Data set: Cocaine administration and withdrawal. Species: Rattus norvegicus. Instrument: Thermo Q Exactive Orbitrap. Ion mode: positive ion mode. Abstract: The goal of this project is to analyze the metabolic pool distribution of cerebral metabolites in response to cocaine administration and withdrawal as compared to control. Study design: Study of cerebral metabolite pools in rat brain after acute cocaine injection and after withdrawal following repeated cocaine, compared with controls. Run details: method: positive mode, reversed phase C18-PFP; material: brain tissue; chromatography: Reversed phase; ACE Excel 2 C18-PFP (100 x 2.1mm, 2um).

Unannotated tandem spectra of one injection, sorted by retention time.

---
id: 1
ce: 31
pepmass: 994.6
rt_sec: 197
mzs: [385.1,822.5,861.0,865.9,866.6,883.8,890.4,921.8,927.8,950.7]
intensities: [4,6,7,6,100,6,8,3,39,9]

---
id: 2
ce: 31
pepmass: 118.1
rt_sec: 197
mzs: [72.1]
intensities: [100]

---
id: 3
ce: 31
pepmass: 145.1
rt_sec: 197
mzs: [85.1,86.1,103.2,127.1]
intensities: [100,5,3,32]

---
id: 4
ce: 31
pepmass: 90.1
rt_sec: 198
mzs: [57.3,60.1,61.3,62.0,72.1,73.1,90.1]
intensities: [3,5,47,60,100,3,4]

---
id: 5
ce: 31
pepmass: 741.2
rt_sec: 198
mzs: [515.4,619.1,624.1,633.0,660.6,668.7,673.6,677.3,682.5,683.4]
intensities: [31,25,34,50,24,80,89,54,100,23]

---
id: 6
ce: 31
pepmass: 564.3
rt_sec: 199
mzs: [353.2,547.2]
intensities: [2,100]

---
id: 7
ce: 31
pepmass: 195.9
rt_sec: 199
mzs: [133.1,138.1,149.1,151.1,153.2,154.1,163.9,167.1,177.0,178.0]
intensities: [3,2,2,3,2,4,100,2,15,8]

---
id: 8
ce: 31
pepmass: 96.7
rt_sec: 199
mzs: [55.1,67.1,69.1,78.3,79.2,81.3,97.1]
intensities: [49,11,100,5,32,4,26]

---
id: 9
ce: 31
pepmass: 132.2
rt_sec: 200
mzs: [86.2]
intensities: [100]

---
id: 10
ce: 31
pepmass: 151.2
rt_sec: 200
mzs: [107.1,123.1,124.1,133.1]
intensities: [3,100,26,2]

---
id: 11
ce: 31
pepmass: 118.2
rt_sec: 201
mzs: [72.1]
intensities: [100]

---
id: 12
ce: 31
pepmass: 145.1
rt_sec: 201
mzs: [85.1,86.1,99.2,103.1,127.1]
intensities: [100,6,2,5,46]

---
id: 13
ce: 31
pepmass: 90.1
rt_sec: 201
mzs: [60.2,61.1,62.0,72.1,73.3,90.0]
intensities: [8,30,86,100,2,6]

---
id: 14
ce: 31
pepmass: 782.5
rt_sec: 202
mzs: [569.3,599.3,674.3,675.0,686.4,687.3,710.1,715.1,724.0,764.5]
intensities: [4,12,26,18,27,7,4,4,100,4]

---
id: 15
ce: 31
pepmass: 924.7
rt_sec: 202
mzs: [599.3,686.4,767.1,807.4,808.1,816.4,817.0,857.3,865.9,866.6]
intensities: [24,56,13,15,24,100,68,23,95,89]

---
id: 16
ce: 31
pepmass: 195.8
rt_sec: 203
mzs: [89.1,133.2,138.1,151.1,154.1,163.9,168.2,177.1,178.1,179.1]
intensities: [4,3,4,5,6,100,4,12,11,4]

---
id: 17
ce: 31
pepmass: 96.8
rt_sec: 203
mzs: [55.2,66.6,69.1,79.2,97.1]
intensities: [43,4,100,41,21]

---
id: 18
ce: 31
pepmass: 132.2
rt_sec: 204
mzs: [86.2]
intensities: [100]

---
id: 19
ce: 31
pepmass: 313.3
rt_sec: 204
mzs: [149.1,205.0,255.1,295.5,296.2,296.8,304.6]
intensities: [4,10,3,6,60,3,100]

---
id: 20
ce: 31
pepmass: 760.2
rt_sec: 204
mzs: [387.2,583.3,584.4,594.1,649.1,657.9,658.6,701.3,702.0,742.6]
intensities: [58,58,20,100,40,28,28,38,51,25]

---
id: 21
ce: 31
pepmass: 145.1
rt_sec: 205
mzs: [85.1,86.1,99.1,103.1,127.1]
intensities: [100,7,2,5,46]

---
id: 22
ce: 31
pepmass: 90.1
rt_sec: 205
mzs: [57.3,58.5,60.7,61.8,62.6,72.1,72.9,90.0]
intensities: [3,3,15,98,4,100,5,5]

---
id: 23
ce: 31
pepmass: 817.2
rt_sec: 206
mzs: [319.2,387.2,447.2,583.3,696.4,758.6,759.6,760.4,799.5,800.2]
intensities: [57,45,30,74,20,100,33,22,31,38]

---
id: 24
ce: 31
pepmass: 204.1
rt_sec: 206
mzs: [158.1,186.0]
intensities: [70,100]

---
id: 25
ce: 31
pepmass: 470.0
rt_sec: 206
mzs: [396.1,397.2,423.1,424.2,425.1,426.2,450.6,451.4,452.3,453.3]
intensities: [100,38,33,11,13,6,7,17,29,10]

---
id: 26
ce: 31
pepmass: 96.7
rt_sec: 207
mzs: [55.3,67.2,68.0,69.2,79.1]
intensities: [44,6,4,100,62]

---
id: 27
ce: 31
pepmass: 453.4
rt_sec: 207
mzs: [209.2,210.2,226.2,336.2,435.4,436.4]
intensities: [11,4,5,5,100,32]

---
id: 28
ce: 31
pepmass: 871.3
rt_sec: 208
mzs: [518.1,665.6,708.7,753.8,783.5,788.5,820.3,824.5,850.4,851.4]
intensities: [100,29,39,51,31,33,41,46,48,28]

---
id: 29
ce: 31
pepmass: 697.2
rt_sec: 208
mzs: [513.2,518.0,594.7,595.5,645.0,656.6,660.1,665.3,666.0,670.3]
intensities: [6,9,6,7,10,8,100,16,14,8]

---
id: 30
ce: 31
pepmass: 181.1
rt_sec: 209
mzs: [133.1,134.1,135.1,136.1,149.1,162.0,163.1]
intensities: [52,100,31,4,3,3,3]

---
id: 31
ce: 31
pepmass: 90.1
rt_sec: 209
mzs: [59.0,60.3,61.2,61.9,72.0,73.2]
intensities: [3,3,23,70,100,6]

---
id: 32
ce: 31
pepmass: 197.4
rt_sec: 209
mzs: [124.1,136.4,152.2,154.1,164.3,168.0,169.0,170.1,179.1,180.1]
intensities: [100,6,8,8,6,8,7,16,33,23]

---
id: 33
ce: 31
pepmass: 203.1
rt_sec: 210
mzs: [67.2,115.1,144.2,156.0,157.3,158.2,159.1,160.2,184.1,185.2]
intensities: [7,5,9,25,13,13,100,6,10,34]

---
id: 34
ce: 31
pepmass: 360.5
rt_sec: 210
mzs: [276.3,301.2,303.4,311.2,312.2,313.2,314.2,340.2,341.3,342.3]
intensities: [23,14,21,38,100,62,14,17,39,33]

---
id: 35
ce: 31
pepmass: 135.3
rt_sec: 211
mzs: [89.1,107.2,135.1]
intensities: [100,7,32]

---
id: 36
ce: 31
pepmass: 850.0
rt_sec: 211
mzs: [631.8,674.1,723.7,742.7,752.1,775.8,784.8,785.5,809.3,832.2]
intensities: [26,22,20,20,77,46,53,100,28,51]

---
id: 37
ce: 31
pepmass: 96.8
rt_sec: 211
mzs: [55.2,68.2,69.0,79.1]
intensities: [11,7,100,56]

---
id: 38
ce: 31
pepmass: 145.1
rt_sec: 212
mzs: [85.1,86.1,99.1,103.1,127.1]
intensities: [100,5,2,5,43]

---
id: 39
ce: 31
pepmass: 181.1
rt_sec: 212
mzs: [132.2,133.2,134.1,135.1,136.1,149.1,161.0,162.0,163.0]
intensities: [5,66,100,26,2,3,2,4,2]

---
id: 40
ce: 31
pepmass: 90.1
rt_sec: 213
mzs: [58.1,61.0,61.9,72.1,73.0,90.2]
intensities: [4,36,100,81,4,9]

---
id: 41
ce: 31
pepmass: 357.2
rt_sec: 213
mzs: [340.1,348.6]
intensities: [100,69]

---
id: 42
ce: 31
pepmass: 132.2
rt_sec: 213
mzs: [86.1]
intensities: [100]

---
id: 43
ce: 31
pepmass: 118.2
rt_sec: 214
mzs: [72.1]
intensities: [100]

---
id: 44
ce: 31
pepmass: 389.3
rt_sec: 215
mzs: [312.5,313.3,314.3,324.3,325.2,326.2,343.2,370.3,371.3,372.3]
intensities: [14,100,19,6,44,14,18,9,79,23]

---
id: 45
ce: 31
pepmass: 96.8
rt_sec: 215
mzs: [55.2,69.3,79.2,97.1]
intensities: [15,100,26,48]

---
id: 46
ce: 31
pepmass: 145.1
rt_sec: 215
mzs: [85.1,86.1,103.1,127.1]
intensities: [100,6,5,45]

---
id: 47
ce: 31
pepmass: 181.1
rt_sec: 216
mzs: [132.3,133.2,134.1,135.1,149.0,160.9,162.0,163.1]
intensities: [5,58,100,22,9,2,3,2]

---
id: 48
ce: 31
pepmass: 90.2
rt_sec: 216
mzs: [58.1,59.2,60.4,61.5,62.2,72.1,73.1]
intensities: [2,3,6,64,64,100,15]

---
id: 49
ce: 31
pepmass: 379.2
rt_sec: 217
mzs: [216.3,273.6,360.2,362.1,370.7]
intensities: [2,3,3,84,100]

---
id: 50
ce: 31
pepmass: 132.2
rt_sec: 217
mzs: [86.1]
intensities: [100]

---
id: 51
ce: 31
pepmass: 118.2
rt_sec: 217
mzs: [72.1,100.1]
intensities: [100,3]

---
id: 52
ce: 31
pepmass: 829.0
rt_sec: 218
mzs: [687.7,708.0,712.4,753.0,779.4,781.4,803.1,810.6,812.2,812.8]
intensities: [10,27,13,32,10,56,100,12,21,18]

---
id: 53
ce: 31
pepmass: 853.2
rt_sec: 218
mzs: [500.3,762.0,785.2,785.8,808.7,814.5,817.6,822.9,823.5,827.2]
intensities: [8,9,8,86,4,6,8,7,100,16]

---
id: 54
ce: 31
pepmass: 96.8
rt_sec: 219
mzs: [55.1,69.1,79.1]
intensities: [37,100,33]

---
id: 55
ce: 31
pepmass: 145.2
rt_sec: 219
mzs: [85.1,86.1,99.1,103.1,127.1]
intensities: [100,6,2,5,45]

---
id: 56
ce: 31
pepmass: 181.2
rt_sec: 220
mzs: [132.2,133.1,134.1,135.1,149.0,161.0,162.0,163.0]
intensities: [4,63,100,24,8,2,4,3]

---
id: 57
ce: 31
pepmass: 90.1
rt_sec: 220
mzs: [59.9,61.5,62.2,72.1,73.2]
intensities: [2,86,72,100,10]

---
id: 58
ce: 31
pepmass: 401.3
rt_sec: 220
mzs: [251.6,273.6,295.5,384.2,392.7]
intensities: [2,2,4,100,96]

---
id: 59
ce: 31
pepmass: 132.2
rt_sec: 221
mzs: [86.1]
intensities: [100]

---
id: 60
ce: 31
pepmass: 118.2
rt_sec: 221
mzs: [72.1,100.1]
intensities: [100,3]

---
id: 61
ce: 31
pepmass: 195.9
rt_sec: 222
mzs: [133.2,137.2,138.1,150.2,151.2,154.1,163.9,177.1,178.1,179.1]
intensities: [3,2,2,2,3,4,100,7,14,2]

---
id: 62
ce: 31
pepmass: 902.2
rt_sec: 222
mzs: [752.2,775.8,785.2,786.3,813.3,814.5,843.9,860.1,872.2,872.9]
intensities: [70,62,100,24,22,33,24,28,60,32]

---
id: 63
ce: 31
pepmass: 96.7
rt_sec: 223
mzs: [55.1,68.1,69.1,79.1]
intensities: [25,5,100,46]

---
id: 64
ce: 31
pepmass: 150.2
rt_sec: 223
mzs: [104.1,107.2,121.1,122.1,123.2,130.1,131.1,132.1,133.1,150.1]
intensities: [4,30,5,17,20,9,77,100,35,17]

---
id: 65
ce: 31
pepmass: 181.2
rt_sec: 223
mzs: [132.3,133.2,134.1,135.1,149.1,161.0,162.0,163.1]
intensities: [4,59,100,26,7,2,3,3]

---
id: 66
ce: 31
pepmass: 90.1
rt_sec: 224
mzs: [58.9,60.4,61.2,62.0,72.1,73.2,90.1]
intensities: [4,8,21,100,77,2,5]

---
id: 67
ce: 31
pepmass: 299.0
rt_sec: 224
mzs: [150.2]
intensities: [100]

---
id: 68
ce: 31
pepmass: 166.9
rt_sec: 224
mzs: [107.1,120.1,121.2,123.2,134.9,138.2,139.2,148.0,149.0,150.1]
intensities: [2,100,14,3,23,5,4,3,15,13]

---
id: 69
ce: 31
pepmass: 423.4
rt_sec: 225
mzs: [229.5,251.6,273.7,295.5,317.5,392.5,404.2,405.5,406.3,414.7]
intensities: [3,3,7,3,4,2,4,6,100,71]

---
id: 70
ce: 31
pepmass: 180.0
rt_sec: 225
mzs: [119.1,121.0,132.1,133.1,134.1,135.2,152.2,161.1,162.2,163.1]
intensities: [5,6,16,58,35,5,3,34,12,100]

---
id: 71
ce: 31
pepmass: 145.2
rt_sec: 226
mzs: [85.1,86.1,99.1,103.1,127.1]
intensities: [100,6,3,5,47]

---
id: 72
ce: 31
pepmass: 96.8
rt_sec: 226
mzs: [55.2,66.8,69.2,79.1]
intensities: [22,3,100,32]

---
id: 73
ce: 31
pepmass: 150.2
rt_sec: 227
mzs: [104.2,107.2,121.0,122.1,123.1,130.0,131.1,132.1,133.0,150.1]
intensities: [15,11,25,27,81,16,90,100,72,19]

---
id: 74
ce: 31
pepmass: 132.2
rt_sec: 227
mzs: [86.1]
intensities: [100]

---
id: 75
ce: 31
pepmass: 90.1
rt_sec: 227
mzs: [57.1,60.5,61.4,62.0,72.1,73.1,90.2]
intensities: [3,11,19,95,100,6,2]

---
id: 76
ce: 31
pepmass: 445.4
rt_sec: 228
mzs: [229.5,251.6,273.5,295.6,317.6,383.8,392.6,414.8,428.3,436.7]
intensities: [4,7,5,7,2,3,3,3,100,47]

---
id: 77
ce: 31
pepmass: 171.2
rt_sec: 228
mzs: [72.1,89.1,124.1,153.0]
intensities: [9,100,3,5]

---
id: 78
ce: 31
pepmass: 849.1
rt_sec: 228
mzs: [579.2,633.0,642.2,689.4,690.3,698.6,699.2,707.2,767.5,837.4]
intensities: [57,42,96,46,59,82,72,100,93,40]

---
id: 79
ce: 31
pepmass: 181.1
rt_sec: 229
mzs: [132.3,133.2,134.1,135.1,149.0,161.0,162.1,163.1]
intensities: [5,57,100,22,10,2,4,3]

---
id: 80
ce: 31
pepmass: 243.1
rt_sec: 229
mzs: [172.1,173.2,198.1,199.2,200.1,201.1,216.1,225.9,227.0,243.1]
intensities: [100,11,68,12,68,7,13,31,4,15]

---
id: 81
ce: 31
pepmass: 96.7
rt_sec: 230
mzs: [55.3,67.1,68.2,69.1,70.1,79.2,82.3]
intensities: [20,3,5,100,17,80,7]

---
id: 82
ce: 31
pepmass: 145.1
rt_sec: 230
mzs: [85.1,86.2,99.1,103.1,126.2,127.1]
intensities: [100,6,3,4,3,49]

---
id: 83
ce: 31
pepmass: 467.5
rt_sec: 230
mzs: [221.2,229.5,251.6,273.6,295.7,317.5,414.7,436.8,450.3,458.7]
intensities: [4,6,10,10,5,6,4,5,100,46]

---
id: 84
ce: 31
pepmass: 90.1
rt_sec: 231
mzs: [57.3,59.6,61.6,62.2,72.1,73.1,90.2]
intensities: [3,2,59,31,100,8,5]

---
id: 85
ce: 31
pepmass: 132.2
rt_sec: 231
mzs: [86.1]
intensities: [100]

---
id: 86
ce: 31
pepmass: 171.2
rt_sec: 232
mzs: [72.0,89.1,125.2,153.1]
intensities: [13,100,4,6]

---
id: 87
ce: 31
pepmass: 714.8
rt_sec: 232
mzs: [546.5,602.6,608.7,635.8,654.2,665.4,669.4,678.7,679.5,682.8]
intensities: [27,16,9,14,100,15,11,33,11,51]

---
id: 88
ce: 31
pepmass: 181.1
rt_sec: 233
mzs: [132.3,133.2,134.1,135.1,149.0,160.9,162.0,163.1]
intensities: [4,59,100,21,7,3,4,3]

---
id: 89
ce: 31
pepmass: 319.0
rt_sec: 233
mzs: [141.1,167.2,188.3,263.2,272.2,273.1,290.2,300.2,301.2,302.2]
intensities: [21,15,12,16,60,18,14,100,54,16]

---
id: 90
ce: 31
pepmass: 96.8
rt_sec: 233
mzs: [55.1,68.1,69.1,79.1]
intensities: [46,34,100,79]

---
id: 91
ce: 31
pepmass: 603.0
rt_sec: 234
mzs: [301.0,302.1,303.0,557.2,572.0,574.3,581.3,583.3,584.2,585.3]
intensities: [51,100,42,6,5,5,5,9,8,15]

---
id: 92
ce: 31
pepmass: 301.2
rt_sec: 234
mzs: [132.1,133.2,134.1,135.2,270.2,271.2]
intensities: [2,79,100,3,4,13]

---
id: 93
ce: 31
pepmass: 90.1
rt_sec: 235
mzs: [59.6,61.3,62.0,72.1,73.1,90.2]
intensities: [5,41,78,100,4,2]

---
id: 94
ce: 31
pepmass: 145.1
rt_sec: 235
mzs: [85.1,86.1,99.1,103.1,127.1]
intensities: [100,7,2,4,46]

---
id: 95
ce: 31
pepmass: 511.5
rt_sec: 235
mzs: [229.5,251.6,273.7,295.5,317.7,459.0,480.8,494.1,494.8,502.7]
intensities: [17,20,22,14,14,15,18,100,34,12]

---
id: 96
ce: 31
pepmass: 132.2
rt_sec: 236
mzs: [86.2]
intensities: [100]

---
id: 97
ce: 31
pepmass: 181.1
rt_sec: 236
mzs: [132.2,133.2,134.1,135.1,149.0,162.0,163.1]
intensities: [4,59,100,23,11,4,3]

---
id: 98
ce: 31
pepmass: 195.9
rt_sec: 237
mzs: [133.2,134.2,149.1,150.1,154.2,163.1,164.0,177.1,178.1,179.1]
intensities: [4,5,6,21,5,45,100,15,12,4]

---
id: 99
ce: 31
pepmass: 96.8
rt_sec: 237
mzs: [55.2,68.2,69.1,79.0,96.8]
intensities: [25,3,100,32,5]

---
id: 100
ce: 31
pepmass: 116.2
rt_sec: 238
mzs: [70.1,84.1]
intensities: [100,4]
